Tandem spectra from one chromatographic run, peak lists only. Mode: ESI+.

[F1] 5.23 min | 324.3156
# mz,I(rel)
242.2323,100
324.3159,18
243.2358,17

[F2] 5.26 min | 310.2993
# mz,I(rel)
310.2992,100
72.0107,40
114.0637,20
142.0983,15
128.0810,13
156.1159,9
170.1323,8
100.0465,5
184.1493,5
198.1665,4

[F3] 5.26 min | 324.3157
# mz,I(rel)
242.2323,100
324.3154,15
243.2355,14

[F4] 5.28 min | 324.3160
# mz,I(rel)
242.2323,100
324.3156,16
243.2360,12

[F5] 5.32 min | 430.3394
# mz,I(rel)
362.3333,100
394.3619,42
363.3357,24
280.2509,17
312.2791,12
398.3094,12
100.0828,11
245.2098,10
396.2068,8
263.2235,8

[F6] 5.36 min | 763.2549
# mz,I(rel)
743.2462,100
745.2475,96
683.2237,76
685.2224,62
746.2482,47
744.2478,40
761.2562,40
763.2537,39
684.2284,35
686.2246,29

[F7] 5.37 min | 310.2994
# mz,I(rel)
310.2992,100
72.0108,47
114.0643,20
128.0813,18
142.0984,17
156.1155,11
170.1331,8
100.0464,8
184.1499,4
198.1669,4

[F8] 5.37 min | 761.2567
# mz,I(rel)
745.2463,100
743.2468,78
683.2242,56
685.2224,52
761.2583,38
746.2476,37
744.2505,36
684.2283,28
686.2250,21
641.1745,12

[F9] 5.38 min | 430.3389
# mz,I(rel)
362.3329,100
394.3620,27
363.3349,23
280.2520,23
100.0832,13
398.3149,13
83.0534,10
312.2793,10
245.2084,8
399.3117,7

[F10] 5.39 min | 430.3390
# mz,I(rel)
362.3329,100
394.3611,32
363.3354,25
100.0832,17
280.2498,16
312.2792,14
245.2133,11
95.0552,10
395.3615,10
398.3111,9

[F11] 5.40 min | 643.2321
# mz,I(rel)
643.2327,100
625.2212,84
627.2203,34
593.1972,30
117.0429,24
626.2222,23
565.1996,18
175.0894,18
332.2818,17
641.4266,15

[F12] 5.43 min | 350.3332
# mz,I(rel)
350.3324,100
97.0712,15
233.2099,14
83.0540,12
100.0449,11
268.2464,10
111.0883,10
121.0744,9
114.0647,9
170.1317,9

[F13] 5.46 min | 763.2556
# mz,I(rel)
761.2592,100
763.2549,82
685.2247,47
743.2463,46
745.2460,42
683.2236,40
746.2510,32
495.2878,25
744.2522,21
761.4639,20

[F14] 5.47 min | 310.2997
# mz,I(rel)
310.2986,100
72.0108,47
128.0816,18
114.0637,15
142.0989,14
100.0467,8
156.1154,8
184.1492,7
170.1335,5
254.2342,4

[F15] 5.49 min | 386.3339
# mz,I(rel)
386.3340,100
304.2528,21
109.0731,7
305.2538,5
123.0907,3
177.1442,2
175.1265,2
135.0903,2
163.1270,2
161.1097,2

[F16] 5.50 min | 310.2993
# mz,I(rel)
310.2991,100
72.0107,40
116.0798,22
114.0644,21
142.0991,19
128.0810,17
130.0968,17
156.1156,14
228.2136,12
170.1313,8

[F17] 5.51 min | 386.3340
# mz,I(rel)
386.3338,100
304.2513,26
305.2514,4
123.0895,4
175.1284,2
259.2280,2
137.1090,2
163.1308,2
161.1102,2
189.1463,2

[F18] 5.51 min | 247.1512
# mz,I(rel)
124.0608,100
148.0623,19
107.0311,11
165.0914,9
149.0668,5
204.0770,5
125.0668,5

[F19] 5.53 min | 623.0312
# mz,I(rel)
623.0309,100
540.0033,88
477.9846,33
558.0148,30
393.9636,22
475.9900,20
455.9829,19
413.9700,12
415.9661,12
331.9438,11

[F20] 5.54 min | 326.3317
# mz,I(rel)
326.3309,100
256.2480,43
257.2523,6
102.0619,4
158.1318,3
88.0443,2
144.1157,2

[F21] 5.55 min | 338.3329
# mz,I(rel)
256.2488,100
338.3325,22
257.2527,18

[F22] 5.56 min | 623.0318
# mz,I(rel)
623.0319,100
540.0037,86
477.9853,32
558.0151,30
393.9636,21
475.9895,20
455.9822,17
415.9667,14
413.9705,12
541.0068,11

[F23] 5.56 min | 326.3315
# mz,I(rel)
326.3314,100
256.2490,45
257.2523,8
88.0450,3
102.0628,3

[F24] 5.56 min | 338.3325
# mz,I(rel)
256.2491,100
338.3324,22
257.2527,15

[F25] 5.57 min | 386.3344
# mz,I(rel)
386.3337,100
304.2514,17
105.0415,3
189.1436,3
305.2538,3
163.1254,3
135.0910,3
259.2285,2
109.0729,2
123.0911,2

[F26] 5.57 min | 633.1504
# mz,I(rel)
633.1497,100
357.0583,18
356.0648,10
355.0612,8
299.0511,7
301.0498,7
223.0461,6
284.9980,6
286.9930,6
224.0509,5

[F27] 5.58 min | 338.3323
# mz,I(rel)
256.2489,100
338.3320,20
257.2523,17

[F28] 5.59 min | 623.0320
# mz,I(rel)
623.0310,100
540.0034,86
477.9850,33
558.0149,28
393.9633,19
475.9896,18
455.9825,16
413.9700,12
415.9654,12
331.9434,9

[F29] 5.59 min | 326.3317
# mz,I(rel)
326.3316,100
256.2488,38
257.2507,10
158.1334,3
88.0446,2
284.2807,2
102.0633,2
324.3202,2
144.1134,2

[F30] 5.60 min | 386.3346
# mz,I(rel)
386.3342,100
304.2523,15
305.2546,4
105.0415,3
163.1269,3
177.1429,2
149.1089,2
121.0733,2
123.0910,2
287.2244,2

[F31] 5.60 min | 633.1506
# mz,I(rel)
633.1502,100
357.0604,12
356.0587,9
223.0460,8
355.0608,8
301.0493,7
299.0503,5
361.0171,5
225.0394,4
300.0518,4

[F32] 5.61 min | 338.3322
# mz,I(rel)
256.2490,100
338.3316,18
257.2523,16

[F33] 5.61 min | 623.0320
# mz,I(rel)
623.0311,100
540.0040,79
477.9855,31
558.0156,27
475.9896,17
393.9641,16
455.9836,15
415.9655,11
413.9702,10
331.9438,9

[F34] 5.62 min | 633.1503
# mz,I(rel)
633.1506,100
357.0598,19
356.0621,9
355.0585,9
223.0461,8
301.0485,7
299.0483,7
284.9970,5
225.0422,5
225.0271,5

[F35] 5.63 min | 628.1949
# mz,I(rel)
355.0606,100
223.0465,45
299.0505,45
356.0612,37
284.9964,35
225.0269,27
359.0187,25
371.0919,20
357.0598,19
300.0503,13

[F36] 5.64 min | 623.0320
# mz,I(rel)
623.0320,100
540.0040,86
477.9853,32
558.0151,30
475.9902,19
393.9642,18
455.9818,17
413.9708,13
415.9664,12
541.0079,9

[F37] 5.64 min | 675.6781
# mz,I(rel)
338.3322,100
339.3354,25
256.2491,16

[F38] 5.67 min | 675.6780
# mz,I(rel)
338.3320,100
339.3351,23
256.2491,17
673.3013,5

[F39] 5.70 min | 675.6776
# mz,I(rel)
338.3319,100
673.3002,31
339.3352,26
256.2493,17

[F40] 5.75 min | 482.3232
# mz,I(rel)
482.3233,100
440.2750,20
441.2757,6
117.0431,5
349.2619,3
442.2729,1
307.2166,1
364.3102,1
119.0581,1
479.2139,1

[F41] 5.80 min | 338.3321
# mz,I(rel)
256.2487,100
338.3316,24
257.2539,12
134.0717,4
135.0907,4

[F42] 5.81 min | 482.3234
# mz,I(rel)
482.3236,100
440.2733,22
441.2768,6
117.0425,5
349.2600,3
119.0569,2
442.2739,1
228.2208,1
480.2780,1
479.3700,1

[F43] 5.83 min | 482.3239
# mz,I(rel)
482.3242,100
440.2720,17
117.0426,5
441.2784,4
349.2629,4
119.0594,2
206.0827,2
364.3556,1
229.0777,1

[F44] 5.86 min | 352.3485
# mz,I(rel)
270.2660,100
352.3481,23
271.2690,15

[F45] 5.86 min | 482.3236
# mz,I(rel)
482.3239,100
440.2732,12
117.0416,7
105.0423,4
441.2766,4
465.3403,3
119.0576,3
479.2455,2

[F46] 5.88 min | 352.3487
# mz,I(rel)
270.2654,100
352.3483,23
271.2686,16

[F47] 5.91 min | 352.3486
# mz,I(rel)
270.2655,100
352.3481,22
271.2691,16

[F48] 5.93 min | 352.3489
# mz,I(rel)
270.2657,100
352.3483,22
271.2693,17

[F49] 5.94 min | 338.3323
# mz,I(rel)
256.2487,100
338.3314,81
83.0525,27
97.0709,26
257.2520,26
149.1092,25
135.0904,21
121.0754,21
303.2928,20
100.0460,20

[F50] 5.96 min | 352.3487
# mz,I(rel)
270.2656,100
352.3484,21
271.2686,17

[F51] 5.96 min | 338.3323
# mz,I(rel)
256.2498,100
338.3335,81
284.2838,50
97.0713,31
121.0741,29
257.2532,25
100.0469,23
83.0532,22
81.0376,22
125.0697,19

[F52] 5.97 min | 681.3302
# mz,I(rel)
594.3189,100
681.3301,77
595.3224,49
649.3014,21
479.2409,18
621.3013,13
552.2701,13
593.3173,13
596.3282,10
663.3131,9

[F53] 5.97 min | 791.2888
# mz,I(rel)
771.2772,100
773.2744,93
713.2532,60
711.2589,50
791.2843,47
772.2825,42
789.2908,41
774.2795,35
714.2582,28
712.2594,20

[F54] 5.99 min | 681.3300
# mz,I(rel)
594.3187,100
681.3301,55
595.3220,42
649.2997,15
479.2392,14
621.3068,13
593.3141,10
650.3085,9
622.3093,9
355.0840,9

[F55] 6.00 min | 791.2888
# mz,I(rel)
773.2779,100
771.2783,83
791.2886,60
789.2871,54
713.2554,49
711.2543,42
774.2768,40
772.2828,38
712.2584,17
714.2573,17

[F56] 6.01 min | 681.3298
# mz,I(rel)
594.3203,100
681.3270,67
595.3240,38
355.0851,18
649.3033,18
593.3176,16
552.2717,13
479.2432,12
621.3138,12
679.4667,9

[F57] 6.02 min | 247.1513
# mz,I(rel)
124.0607,100
148.0627,22
125.0629,14
165.0899,6
107.0313,6
189.0949,6

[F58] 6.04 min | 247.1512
# mz,I(rel)
124.0603,100
148.0637,31
107.0312,12
165.0920,7
189.0923,5
125.0615,5

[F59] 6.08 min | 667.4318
# mz,I(rel)
329.1038,100
633.3074,100
573.2849,96
357.0990,80
665.3320,62
389.1265,57
574.2885,53
634.3113,37
531.2343,35
601.2814,24

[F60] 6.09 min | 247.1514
# mz,I(rel)
124.0609,100
148.0634,21
165.0919,11
125.0608,6
83.0284,4

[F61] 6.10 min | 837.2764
# mz,I(rel)
819.2640,100
837.2769,53
759.2429,52
820.2690,47
760.2426,22
821.2692,12
787.2422,10
777.2180,7
717.1935,7
589.2822,5

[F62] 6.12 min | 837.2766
# mz,I(rel)
819.2666,100
759.2451,51
820.2675,45
837.2772,42
760.2457,24
821.2703,10
787.2363,8
717.1971,7
777.2184,6
761.2426,4

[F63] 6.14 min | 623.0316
# mz,I(rel)
623.0316,100
540.0039,99
477.9851,37
558.0148,34
393.9637,23
455.9818,21
475.9896,20
413.9702,15
415.9666,13
331.9436,12

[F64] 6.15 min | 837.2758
# mz,I(rel)
819.2641,100
759.2419,55
837.2748,49
820.2686,43
760.2442,25
821.2717,9
787.2381,8
717.1958,8
777.2130,5
659.1915,5

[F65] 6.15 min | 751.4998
# mz,I(rel)
751.5001,100
495.2901,68
496.2937,19
311.2489,4
749.3424,4
497.2955,3

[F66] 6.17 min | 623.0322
# mz,I(rel)
623.0312,100
540.0042,93
477.9853,37
558.0150,30
393.9632,24
475.9900,22
455.9829,20
413.9713,15
415.9655,14
331.9444,12

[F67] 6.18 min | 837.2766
# mz,I(rel)
819.2640,100
837.2753,75
759.2451,45
820.2686,41
760.2479,18
821.2725,12
787.2375,9
717.1953,8
777.2181,5
761.2516,5

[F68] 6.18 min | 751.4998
# mz,I(rel)
751.4998,100
495.2892,70
496.2947,19
749.3422,4
311.2502,3
497.3006,3

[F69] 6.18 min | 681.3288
# mz,I(rel)
681.3293,100
607.2894,79
649.3011,50
563.2997,41
650.3035,32
622.3126,29
608.2972,28
503.2419,21
565.2388,19
480.2497,16

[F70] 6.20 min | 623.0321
# mz,I(rel)
623.0314,100
540.0038,88
477.9854,34
558.0151,29
393.9636,20
475.9899,19
455.9827,17
413.9701,14
415.9663,12
331.9438,10

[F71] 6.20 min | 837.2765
# mz,I(rel)
819.2627,100
837.2769,71
759.2454,51
820.2693,48
760.2474,28
821.2733,12
787.2382,11
717.1963,9
117.0425,7
761.2515,6

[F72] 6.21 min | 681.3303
# mz,I(rel)
681.3276,100
649.3025,82
607.2907,79
563.2986,53
650.3054,37
622.3138,29
608.2916,29
503.2411,24
564.3054,23
589.2805,16

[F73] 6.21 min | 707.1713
# mz,I(rel)
707.1702,100
357.0593,17
355.0608,12
223.0477,8
361.0192,6
356.0603,6
301.0472,6
299.0526,5
431.0823,5
358.0598,5

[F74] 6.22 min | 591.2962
# mz,I(rel)
503.2409,100
563.2996,80
504.2433,42
591.2951,41
564.3035,37
549.2465,35
521.2522,33
522.2568,18
550.2499,12
505.2472,9

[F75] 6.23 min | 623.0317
# mz,I(rel)
623.0317,100
540.0036,90
477.9856,39
558.0146,30
393.9633,22
475.9886,21
455.9831,18
413.9706,14
415.9671,13
331.9430,12

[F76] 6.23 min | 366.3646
# mz,I(rel)
284.2821,100
366.3645,27
285.2856,18
199.9464,6

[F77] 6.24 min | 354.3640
# mz,I(rel)
354.3636,100
284.2826,47
285.2864,9
270.2659,4

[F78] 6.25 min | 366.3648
# mz,I(rel)
284.2822,100
366.3645,24
285.2855,18

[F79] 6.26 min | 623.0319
# mz,I(rel)
623.0319,100
540.0037,85
477.9850,34
558.0151,28
475.9904,19
393.9627,18
455.9833,16
415.9658,13
413.9704,12
331.9443,10

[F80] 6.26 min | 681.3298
# mz,I(rel)
681.3297,100
649.3027,81
607.2916,71
563.3011,52
650.3070,37
608.2953,35
622.3151,31
564.3006,22
480.2496,21
503.2413,20

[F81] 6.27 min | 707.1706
# mz,I(rel)
707.1705,100
366.3680,17
357.0580,14
117.0433,13
223.0484,12
355.0602,12
299.0499,9
356.0628,8
705.4546,8
225.0401,8

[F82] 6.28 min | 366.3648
# mz,I(rel)
284.2822,100
366.3645,22
285.2857,18

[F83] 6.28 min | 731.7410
# mz,I(rel)
366.3647,100
367.3678,27
284.2825,12

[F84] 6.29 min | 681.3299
# mz,I(rel)
649.3021,100
681.3313,75
607.2898,69
563.3028,47
650.3048,43
622.3149,23
503.2396,22
565.2428,20
564.3062,19
480.2513,18

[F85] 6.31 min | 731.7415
# mz,I(rel)
366.3648,100
367.3680,28
284.2824,12

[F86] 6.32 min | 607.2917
# mz,I(rel)
503.2405,100
607.2904,59
565.2427,37
504.2439,36
521.2533,24
566.2471,16
563.2987,13
505.2450,9
522.2549,6
117.0425,5

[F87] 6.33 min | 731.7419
# mz,I(rel)
366.3650,100
367.3681,28
284.2826,13

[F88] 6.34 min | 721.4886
# mz,I(rel)
721.4881,100
495.2903,17
467.2564,9
496.2953,4
468.2629,3
311.2476,2
441.1243,2
117.0414,2
283.2147,2
719.4915,2

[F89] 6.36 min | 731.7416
# mz,I(rel)
366.3647,100
367.3682,28
284.2822,13
368.3718,4

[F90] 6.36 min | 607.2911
# mz,I(rel)
503.2408,100
607.2914,50
565.2419,42
504.2454,38
521.2515,21
566.2461,14
563.3002,9
505.2442,8
522.2595,8
564.3035,5

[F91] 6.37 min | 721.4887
# mz,I(rel)
721.4883,100
495.2905,23
467.2568,10
117.0426,5
496.2993,4
468.2623,3
719.4911,3
311.2472,3
441.1206,2
718.5693,2

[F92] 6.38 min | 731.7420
# mz,I(rel)
366.3649,100
367.3681,27
284.2823,14

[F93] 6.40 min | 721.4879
# mz,I(rel)
721.4875,100
495.2897,19
467.2554,10
496.2934,5
117.0431,2
719.4861,2
283.2132,2
468.2553,2
718.4928,2
497.2929,2

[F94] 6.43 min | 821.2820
# mz,I(rel)
821.2802,100
117.0428,14
819.6202,11
819.5398,8
779.2403,8
508.2022,8
651.3113,7
780.2254,6
761.2534,6
231.0985,6

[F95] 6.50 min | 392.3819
# mz,I(rel)
392.3821,100
312.3155,97
313.3212,19
310.2989,17
83.0527,13
148.9994,10
114.0642,9
134.0691,8
135.0909,7
128.0814,7

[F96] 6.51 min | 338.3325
# mz,I(rel)
167.9720,100
256.2492,51
338.3332,21
135.0919,9
97.0712,8
149.1096,8
83.0529,7
107.0569,7
168.9736,7
121.0743,6

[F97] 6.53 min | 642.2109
# mz,I(rel)
355.0608,100
237.0627,80
299.0498,60
284.9969,33
356.0607,33
359.0191,30
223.0465,26
357.0575,24
238.0658,18
300.0482,16

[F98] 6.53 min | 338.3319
# mz,I(rel)
167.9721,100
256.2496,28
338.3328,10
168.9761,10
169.9673,8
257.2535,6
153.1065,5
83.0564,4
107.0570,4

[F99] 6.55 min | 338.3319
# mz,I(rel)
167.9719,100
256.2481,32
169.9671,11
338.3316,10
336.1697,9
168.9740,9
149.1107,6
83.0543,5
100.0455,4

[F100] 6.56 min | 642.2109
# mz,I(rel)
355.0616,100
237.0636,75
299.0483,56
356.0607,43
284.9977,38
223.0461,28
357.0597,24
359.0209,24
238.0641,18
300.0504,17

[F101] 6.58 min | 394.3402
# mz,I(rel)
394.3397,100
134.0713,12
322.2420,3
323.2501,3
312.3147,3
135.0751,1
313.3198,1
324.2548,1

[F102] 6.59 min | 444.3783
# mz,I(rel)
338.3319,100
256.2491,100
107.0207,28
339.3342,23
257.2532,21
444.3771,10
112.0853,5

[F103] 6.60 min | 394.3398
# mz,I(rel)
394.3397,100
134.0711,16
323.2488,3
322.2430,3
135.0743,2
312.3141,1

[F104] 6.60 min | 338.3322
# mz,I(rel)
167.9724,100
256.2475,41
169.9681,16
97.0718,14
338.3312,12
168.9760,12
114.0640,9
95.0536,6
153.1059,6
121.0730,6

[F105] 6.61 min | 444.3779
# mz,I(rel)
256.2493,100
338.3318,82
339.3356,25
257.2526,21
107.0211,15
444.3794,11
112.0833,7

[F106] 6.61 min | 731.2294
# mz,I(rel)
713.2183,100
711.2184,94
712.2228,51
651.1965,47
653.1956,42
714.2213,39
681.1875,27
731.2297,26
679.1932,26
729.2314,18

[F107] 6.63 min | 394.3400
# mz,I(rel)
394.3400,100
134.0714,15
323.2495,3
322.2422,3
135.0744,2

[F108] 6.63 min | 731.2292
# mz,I(rel)
713.2174,100
711.2195,89
712.2227,50
651.1993,41
714.2206,40
653.1954,38
679.1937,23
681.1935,21
652.1970,17
731.2278,15

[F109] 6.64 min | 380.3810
# mz,I(rel)
298.2980,100
380.3827,33
299.3033,20
109.0359,6

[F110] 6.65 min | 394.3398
# mz,I(rel)
394.3398,100
134.0714,16
322.2427,4
323.2495,4
135.0749,2
324.2536,1

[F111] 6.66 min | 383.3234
# mz,I(rel)
298.2974,100
299.3034,55
109.0361,39
97.0348,33
383.3238,28
69.0358,22
381.3084,17
380.3857,14
107.0580,14
111.0889,13

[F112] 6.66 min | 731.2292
# mz,I(rel)
711.2194,100
713.2186,95
651.1983,43
712.2235,41
653.1951,40
714.2214,38
681.1892,24
679.1943,24
729.2297,20
731.2281,20

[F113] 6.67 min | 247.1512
# mz,I(rel)
124.0600,100
148.0645,14
107.0329,12
165.0925,5
83.0303,5
189.0955,4

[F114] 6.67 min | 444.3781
# mz,I(rel)
256.2486,100
338.3316,56
339.3384,22
257.2522,22
107.0202,10
112.0874,10
444.3752,7
148.9987,7
79.0234,4

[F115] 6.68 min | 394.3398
# mz,I(rel)
394.3397,100
134.0713,15
322.2428,4
323.2493,4
135.0745,1
324.2524,1

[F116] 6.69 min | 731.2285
# mz,I(rel)
711.2183,100
713.2166,93
712.2233,38
714.2202,38
651.1982,37
653.1979,34
679.1931,23
652.2005,21
681.1909,20
654.2035,13

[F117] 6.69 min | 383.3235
# mz,I(rel)
298.2991,100
299.3033,78
109.0364,37
97.0354,27
383.3221,17
381.3863,16
111.0894,16
380.3839,12
69.0355,10
123.0535,9

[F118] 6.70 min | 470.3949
# mz,I(rel)
364.3493,100
107.0207,26
365.3533,23
112.0846,14
470.3943,13
282.2651,12
265.2358,8
97.0720,7
247.2255,5
114.0624,5

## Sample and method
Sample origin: Moorena bouillonii
Acquired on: impact HD
Latitude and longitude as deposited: 13.60 N, 144.84 E
Material: cyanobacterial biomass
Shrimp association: shrimp
Setting: Guam
Extract: dichloromethane-methanol (2:1)
Project: Moorena bouillonii extracts
